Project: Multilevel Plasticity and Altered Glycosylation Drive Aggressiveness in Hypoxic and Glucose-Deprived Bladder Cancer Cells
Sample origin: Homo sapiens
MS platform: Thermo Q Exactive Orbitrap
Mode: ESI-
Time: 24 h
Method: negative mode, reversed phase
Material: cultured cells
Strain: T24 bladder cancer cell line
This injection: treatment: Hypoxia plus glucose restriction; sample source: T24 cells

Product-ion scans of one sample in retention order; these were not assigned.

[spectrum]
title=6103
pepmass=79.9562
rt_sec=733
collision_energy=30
MZ	rel. int.
79.9562	999

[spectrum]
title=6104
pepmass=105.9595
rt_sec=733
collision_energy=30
MZ	rel. int.
52.4804	15
55.6946	12
58.7488	16
65.0132	89
68.2643	13
79.5906	13
105.9596	999

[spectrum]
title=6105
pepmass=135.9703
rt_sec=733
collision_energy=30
MZ	rel. int.
65.0133	264
65.9974	57
66.0085	199
79.9559	33
80.9640	166
87.9994	195
93.0197	272
99.9247	52
105.9593	42
109.0036	43
109.0512	37
109.9411	999
135.9702	851

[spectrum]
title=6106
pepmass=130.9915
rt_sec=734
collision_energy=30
MZ	rel. int.
61.9872	999
115.9198	60

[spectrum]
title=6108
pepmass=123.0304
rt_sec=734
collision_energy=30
MZ	rel. int.
65.9973	203
79.9563	259
83.9656	50
94.9795	54
96.0193	999

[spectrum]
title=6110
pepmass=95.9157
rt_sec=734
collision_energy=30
MZ	rel. int.
79.9563	45
95.9158	999

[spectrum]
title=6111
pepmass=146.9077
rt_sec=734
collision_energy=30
MZ	rel. int.
61.9872	999

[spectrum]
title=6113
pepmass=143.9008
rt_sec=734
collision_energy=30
MZ	rel. int.
79.9562	999
80.9947	37
143.9006	34

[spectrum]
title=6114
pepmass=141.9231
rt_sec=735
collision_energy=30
MZ	rel. int.
99.9248	999
100.9249	67
109.9331	119
141.9232	69

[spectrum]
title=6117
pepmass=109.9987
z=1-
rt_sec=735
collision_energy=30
MZ	rel. int.
65.9973	28
66.0086	18
75.0527	17
99.9249	83
109.9987	999

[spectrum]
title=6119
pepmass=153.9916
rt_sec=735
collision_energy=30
MZ	rel. int.
66.0083	63
80.9637	32
85.0033	435
87.9994	999
96.9589	132
127.0254	643
153.9918	711

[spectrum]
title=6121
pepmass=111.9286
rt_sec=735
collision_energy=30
MZ	rel. int.
63.9612	86
68.9946	999
79.9563	260
95.9513	55
111.9286	83

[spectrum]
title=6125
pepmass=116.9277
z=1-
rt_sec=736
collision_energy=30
MZ	rel. int.
66.0086	175
90.0086	27
99.9248	255
100.9249	20
116.9277	999

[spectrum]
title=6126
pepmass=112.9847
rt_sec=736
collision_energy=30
MZ	rel. int.
68.9946	999
95.9513	51

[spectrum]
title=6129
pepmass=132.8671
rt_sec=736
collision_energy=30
MZ	rel. int.
68.9946	692
90.0086	41
106.0399	31
112.9847	170
115.0022	37
115.9198	407
116.9198	25
132.8672	999

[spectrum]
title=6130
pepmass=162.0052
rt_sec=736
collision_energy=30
MZ	rel. int.
61.9872	119
66.0086	400
115.9199	999
116.9201	68
118.0151	598
118.9920	45

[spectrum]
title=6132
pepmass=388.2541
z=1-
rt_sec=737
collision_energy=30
MZ	rel. int.
79.9562	253
85.1000	36
106.9800	42
164.9577	62
388.2549	999

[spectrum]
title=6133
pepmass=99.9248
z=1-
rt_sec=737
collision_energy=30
MZ	rel. int.
53.2367	10
53.4903	10
58.9442	9
66.7183	11
76.1229	12
80.9128	10
87.2661	11
87.6305	11
96.6082	11
99.9248	999

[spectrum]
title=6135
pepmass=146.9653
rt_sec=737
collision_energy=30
MZ	rel. int.
57.9744	38
61.9872	999

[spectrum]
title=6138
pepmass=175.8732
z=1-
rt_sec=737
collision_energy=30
MZ	rel. int.
79.9562	36
95.9158	999

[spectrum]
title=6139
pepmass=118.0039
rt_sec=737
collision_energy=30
MZ	rel. int.
66.0086	999
100.9249	54
118.0040	150

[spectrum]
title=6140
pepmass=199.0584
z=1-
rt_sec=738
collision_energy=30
MZ	rel. int.
61.9872	999

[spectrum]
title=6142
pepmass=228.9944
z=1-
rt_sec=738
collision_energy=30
MZ	rel. int.
53.0267	89
69.9320	119
103.0813	110
112.9846	999
164.9576	182

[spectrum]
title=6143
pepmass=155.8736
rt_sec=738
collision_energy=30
MZ	rel. int.
57.9744	999
66.0084	31
77.0056	235
79.9562	43
80.9640	374
85.0034	272
93.0006	40
96.9591	51
108.9898	60
113.9254	116
155.8737	813

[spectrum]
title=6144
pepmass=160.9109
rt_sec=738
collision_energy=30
MZ	rel. int.
66.0085	339
90.0086	84
115.9199	999
116.9199	87
117.9181	102
118.0151	443
123.9013	88
125.8989	215
134.0464	71
160.9111	347

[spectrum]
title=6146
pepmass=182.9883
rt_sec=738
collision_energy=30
MZ	rel. int.
68.9946	681
112.9847	999

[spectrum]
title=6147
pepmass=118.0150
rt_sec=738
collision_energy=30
MZ	rel. int.
66.0086	999
100.9248	78
118.0152	713

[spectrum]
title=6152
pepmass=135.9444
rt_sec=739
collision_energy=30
MZ	rel. int.
65.0134	176
65.9971	67
66.0086	164
80.9638	114
87.9994	117
93.0199	133
109.9412	999
135.9445	278

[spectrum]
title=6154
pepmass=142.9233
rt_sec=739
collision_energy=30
MZ	rel. int.
79.9562	999
99.9248	89
100.9250	75

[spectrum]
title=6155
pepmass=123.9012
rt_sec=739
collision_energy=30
MZ	rel. int.
65.9971	51
79.9563	86
84.9421	45
94.9799	78
96.0194	241
96.9594	244
123.9013	999

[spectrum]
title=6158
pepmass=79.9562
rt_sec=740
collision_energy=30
MZ	rel. int.
79.9562	999

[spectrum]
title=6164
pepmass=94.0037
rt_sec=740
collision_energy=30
MZ	rel. int.
66.0083	117
67.0007	161
69.9321	136
79.9561	448
94.0035	999

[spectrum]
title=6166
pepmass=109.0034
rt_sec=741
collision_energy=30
MZ	rel. int.
65.0133	605
66.0084	470
73.9530	385
81.9924	999
109.0035	798

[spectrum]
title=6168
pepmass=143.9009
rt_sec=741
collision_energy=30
MZ	rel. int.
79.9562	999
80.9945	42

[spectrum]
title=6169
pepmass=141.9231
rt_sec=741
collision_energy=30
MZ	rel. int.
99.9248	999
100.9250	63
109.9331	123
141.9230	72

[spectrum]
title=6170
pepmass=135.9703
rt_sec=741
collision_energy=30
MZ	rel. int.
65.0134	204
65.9973	35
66.0085	177
80.9640	127
87.9994	115
93.0196	174
99.9247	36
109.9412	999
135.9703	750

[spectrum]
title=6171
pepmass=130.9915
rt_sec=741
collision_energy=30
MZ	rel. int.
61.9872	999
115.9198	50

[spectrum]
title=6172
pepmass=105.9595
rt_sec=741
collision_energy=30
MZ	rel. int.
58.9051	11
65.0132	82
105.9596	999

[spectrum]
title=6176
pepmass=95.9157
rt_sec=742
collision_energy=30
MZ	rel. int.
79.9563	52
95.9158	999

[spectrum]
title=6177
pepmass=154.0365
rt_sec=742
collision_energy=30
MZ	rel. int.
66.0086	64
85.0032	732
87.9993	764
96.9591	125
103.9944	33
112.9364	41
127.0253	999
154.0364	48

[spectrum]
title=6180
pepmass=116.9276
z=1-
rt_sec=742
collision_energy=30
MZ	rel. int.
66.0086	147
90.0087	45
99.9249	293
100.9249	36
116.9277	999

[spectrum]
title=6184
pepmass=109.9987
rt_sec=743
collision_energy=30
MZ	rel. int.
65.9972	21
66.0085	23
90.1213	22
99.9246	47
109.9987	999

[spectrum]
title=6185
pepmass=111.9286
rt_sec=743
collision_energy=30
MZ	rel. int.
63.9613	90
68.9946	959
79.9563	999
95.9513	91
111.9284	97

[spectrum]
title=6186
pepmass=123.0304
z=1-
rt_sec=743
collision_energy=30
MZ	rel. int.
65.9972	112
79.9561	96
86.0139	57
94.9801	77
96.0193	999
123.0299	50

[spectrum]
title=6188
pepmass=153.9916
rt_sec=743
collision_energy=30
MZ	rel. int.
66.0086	55
85.0032	799
87.9994	980
96.9589	139
102.0302	57
112.8872	30
127.0254	999
153.9915	724

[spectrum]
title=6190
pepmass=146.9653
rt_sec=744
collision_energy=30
MZ	rel. int.
57.9745	33
61.9872	999

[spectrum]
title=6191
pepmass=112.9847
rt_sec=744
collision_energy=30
MZ	rel. int.
68.9946	999
79.9562	43
95.9513	75
112.9846	39

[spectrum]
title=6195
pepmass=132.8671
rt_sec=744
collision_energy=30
MZ	rel. int.
63.9912	29
68.9945	821
73.0702	25
79.9562	46
91.0282	31
106.0038	54
106.0401	34
112.9845	263
115.0027	47
115.9200	531
132.8671	999

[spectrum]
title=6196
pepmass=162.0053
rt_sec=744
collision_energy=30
MZ	rel. int.
61.9872	121
66.0086	301
115.9199	999
116.9199	87
118.0151	450
118.9914	44

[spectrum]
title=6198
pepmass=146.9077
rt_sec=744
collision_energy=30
MZ	rel. int.
61.9872	999

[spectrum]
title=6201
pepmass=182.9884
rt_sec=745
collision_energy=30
MZ	rel. int.
68.9946	616
112.9847	999
